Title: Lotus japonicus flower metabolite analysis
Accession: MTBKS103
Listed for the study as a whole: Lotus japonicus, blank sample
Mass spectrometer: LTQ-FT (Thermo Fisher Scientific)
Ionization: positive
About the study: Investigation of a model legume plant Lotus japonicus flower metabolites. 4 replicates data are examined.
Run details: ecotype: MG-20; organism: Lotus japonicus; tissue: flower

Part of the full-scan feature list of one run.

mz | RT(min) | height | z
937.164 | 32.39 | 1.3e4 | -
915.182 | 32.39 | 1.2e4 | 1
1108.276 | 32.41 | 5.4e3 | -
284.206 | 32.41 | 4.9e3 | -
473.069 | 32.42 | 1.6e4 | -
642.239 | 32.42 | 1.4e4 | -
1113.233 | 32.42 | 8.6e3 | -
757.218 | 32.42 | 7.5e3 | -
923.147 | 32.44 | 1.7e4 | 1
1091.250 | 32.45 | 6.4e3 | -
901.135 | 32.45 | 5.6e3 | -
558.095 | 32.47 | 1.1e4 | 2
319.044 | 32.47 | 7.5e3 | -
1131.153 | 32.49 | 6.5e3 | -
271.188 | 32.50 | 7.8e3 | -
627.332 | 32.50 | 3.4e3 | -
1275.218 | 32.52 | 7.3e3 | 1
627.197 | 32.52 | 5.1e3 | -
1099.171 | 32.52 | 4.9e3 | -
1184.245 | 32.52 | 4.9e3 | 2
627.211 | 32.53 | 4.3e3 | -
627.235 | 32.53 | 4.0e3 | -
627.226 | 32.53 | 3.0e3 | -
463.123 | 32.55 | 1.2e4 | -
627.190 | 32.55 | 5.3e3 | -
626.997 | 32.55 | 4.2e3 | -
646.129 | 32.57 | 1.6e4 | 2
1307.226 | 32.57 | 1.2e4 | -
1065.306 | 32.57 | 9.2e3 | -
651.142 | 32.57 | 7.4e3 | -
627.125 | 32.57 | 5.1e3 | -
627.096 | 32.57 | 4.5e3 | -
1268.352 | 32.58 | 1.8e4 | 1
1273.339 | 32.58 | 1.4e4 | -
959.201 | 32.58 | 1.2e4 | 2
628.169 | 32.60 | 1.9e4 | -
1291.251 | 32.60 | 1.6e4 | 1
829.239 | 32.60 | 1.5e4 | 1
249.206 | 32.60 | 1.4e4 | -
625.176 | 32.60 | 1.0e4 | -
672.213 | 32.60 | 1.0e4 | -
1273.312 | 32.60 | 9.4e3 | 1
647.132 | 32.60 | 5.1e3 | -
1275.335 | 32.60 | 4.6e3 | -
266.232 | 32.61 | 1.2e4 | -
1089.266 | 32.61 | 2.9e3 | -
1093.265 | 32.63 | 1.7e4 | -
1308.227 | 32.63 | 7.7e3 | -
1071.282 | 32.64 | 1.9e4 | 1
712.111 | 32.66 | 4.7e3 | -
344.227 | 32.66 | 4.3e3 | -
940.234 | 32.68 | 1.0e4 | -
906.286 | 32.68 | 9.4e3 | -
462.152 | 32.68 | 6.6e3 | -
303.050 | 32.68 | 6.6e3 | -
467.116 | 32.69 | 1.0e4 | -
945.189 | 32.69 | 7.6e3 | -
586.249 | 32.69 | 6.5e3 | -
562.213 | 32.74 | 5.0e3 | -
252.215 | 32.74 | 2.5e3 | -
475.144 | 32.76 | 3.7e3 | -
283.175 | 32.76 | 3.0e3 | -
294.263 | 32.78 | 1.9e4 | -
492.171 | 32.78 | 6.8e3 | -
284.206 | 32.78 | 4.7e3 | -
252.216 | 32.79 | 3.6e3 | -
610.184 | 32.79 | 2.5e3 | -
610.140 | 32.81 | 5.0e3 | -
372.259 | 32.81 | 2.3e3 | -
666.233 | 32.83 | 1.1e4 | 1
300.201 | 32.83 | 4.0e3 | -
314.087 | 32.83 | 3.4e3 | -
700.338 | 32.86 | 4.2e3 | -
512.343 | 32.88 | 7.3e3 | -
621.181 | 32.88 | 4.5e3 | -
741.224 | 32.88 | 4.2e3 | -
328.233 | 32.88 | 3.8e3 | -
256.175 | 32.88 | 2.6e3 | -
391.284 | 32.89 | 3.6e3 | -
564.359 | 32.94 | 2.0e4 | 1
481.098 | 32.94 | 5.2e3 | -
757.218 | 32.94 | 4.5e3 | -
240.180 | 32.94 | 2.9e3 | -
644.260 | 32.96 | 1.3e4 | 1
714.260 | 32.96 | 5.2e3 | -
676.338 | 32.96 | 4.5e3 | -
896.281 | 32.98 | 1.1e4 | 1
302.159 | 32.98 | 4.9e3 | -
918.262 | 32.98 | 4.6e3 | -
611.161 | 33.00 | 5.4e3 | -
647.194 | 33.00 | 4.7e3 | -
677.169 | 33.00 | 4.7e3 | -
271.187 | 33.00 | 3.8e3 | -
550.242 | 33.00 | 3.1e3 | -
366.212 | 33.01 | 7.5e3 | -
922.260 | 33.01 | 5.5e3 | -
913.307 | 33.01 | 4.0e3 | -
371.168 | 33.03 | 4.1e3 | -
857.233 | 33.03 | 3.4e3 | -
672.213 | 33.03 | 3.2e3 | -
223.434 | 33.07 | 2.9e3 | -
607.202 | 33.07 | 2.6e3 | -
658.234 | 33.08 | 7.7e3 | -
579.149 | 33.08 | 6.6e3 | -
284.206 | 33.11 | 5.1e3 | -
857.270 | 33.13 | 7.8e3 | 1
581.150 | 33.13 | 5.7e3 | -
399.161 | 33.15 | 9.4e3 | -
328.233 | 33.15 | 4.0e3 | -
786.282 | 33.16 | 1.3e4 | -
914.253 | 33.16 | 4.0e3 | -
487.091 | 33.18 | 3.5e3 | -
465.067 | 33.18 | 3.3e3 | -
294.263 | 33.21 | 1.9e4 | -
1013.149 | 33.21 | 1.6e4 | 1
266.232 | 33.21 | 1.5e4 | -
549.055 | 33.21 | 1.4e4 | -
466.112 | 33.21 | 1.3e4 | -
484.076 | 33.21 | 1.1e4 | -
510.161 | 33.21 | 6.5e3 | -
293.055 | 33.21 | 5.4e3 | -
944.262 | 33.21 | 5.4e3 | -
627.155 | 33.23 | 1.7e4 | 1
303.050 | 33.23 | 1.5e4 | -
929.164 | 33.23 | 9.5e3 | 1
944.209 | 33.23 | 6.2e3 | -
252.216 | 33.23 | 4.0e3 | -
948.171 | 33.24 | 1.9e4 | 2
946.190 | 33.24 | 1.7e4 | 1
983.118 | 33.24 | 1.4e4 | 1
1180.219 | 33.24 | 1.3e4 | 2
952.209 | 33.26 | 5.7e3 | -
1233.352 | 33.26 | 5.0e3 | -
249.206 | 33.28 | 1.6e4 | -
271.188 | 33.28 | 8.1e3 | -
303.047 | 33.28 | 4.7e3 | -
465.121 | 33.28 | 4.1e3 | -
465.073 | 33.28 | 3.8e3 | -
465.128 | 33.28 | 3.5e3 | -
465.153 | 33.28 | 3.2e3 | -
467.111 | 33.29 | 1.1e4 | -
1013.201 | 33.29 | 8.7e3 | -
680.248 | 33.31 | 1.6e4 | -
266.232 | 33.35 | 1.3e4 | -
433.113 | 33.37 | 1.3e4 | -
1207.396 | 33.37 | 5.5e3 | -
614.139 | 33.39 | 1.7e4 | -
1257.312 | 33.39 | 1.6e4 | -
679.118 | 33.39 | 1.0e4 | -
911.217 | 33.40 | 1.3e4 | -
595.224 | 33.40 | 4.9e3 | -
1207.295 | 33.42 | 1.4e4 | 1
640.224 | 33.42 | 1.0e4 | -
595.194 | 33.42 | 7.2e3 | -
595.070 | 33.42 | 3.6e3 | -
1235.329 | 33.43 | 1.3e4 | 1
1258.314 | 33.43 | 1.0e4 | -
542.259 | 33.45 | 1.5e4 | -
1221.315 | 33.45 | 1.0e4 | -
1239.344 | 33.45 | 8.4e3 | -
617.132 | 33.45 | 7.6e3 | -
271.187 | 33.45 | 6.3e3 | -
641.227 | 33.46 | 4.6e3 | -
1183.276 | 33.48 | 1.1e4 | -
266.233 | 33.48 | 9.7e3 | -
1238.341 | 33.50 | 1.2e4 | -
603.132 | 33.51 | 1.7e4 | -
344.228 | 33.51 | 6.1e3 | -
294.263 | 33.53 | 1.9e4 | -
1243.296 | 33.53 | 9.9e3 | 1
540.244 | 33.54 | 1.5e4 | -
266.232 | 33.54 | 1.5e4 | -
249.205 | 33.56 | 1.3e4 | -
644.179 | 33.56 | 6.0e3 | -
460.145 | 33.56 | 4.6e3 | -
725.123 | 33.58 | 1.5e4 | 1
725.103 | 33.61 | 2.3e3 | -
658.198 | 33.62 | 8.8e3 | -
1319.281 | 33.62 | 8.1e3 | -
686.229 | 33.62 | 5.1e3 | -
695.091 | 33.62 | 4.4e3 | -
479.118 | 33.64 | 7.5e3 | -
284.206 | 33.64 | 4.6e3 | -
641.212 | 33.64 | 2.6e3 | -
446.296 | 33.66 | 3.9e3 | -
252.216 | 33.67 | 4.9e3 | -
357.118 | 33.69 | 4.0e3 | -
802.276 | 33.71 | 4.6e3 | -
295.267 | 33.73 | 4.5e3 | -
534.211 | 33.73 | 3.2e3 | -
284.206 | 33.74 | 5.5e3 | -
224.185 | 33.76 | 2.9e3 | -
490.228 | 33.78 | 6.0e3 | -
391.284 | 33.78 | 3.9e3 | -
294.264 | 33.79 | 2.0e4 | -
597.145 | 33.81 | 5.8e3 | -
252.216 | 33.81 | 5.1e3 | -
328.233 | 33.81 | 3.5e3 | -
519.291 | 33.81 | 3.3e3 | -
1121.999 | 33.83 | 3.2e3 | -
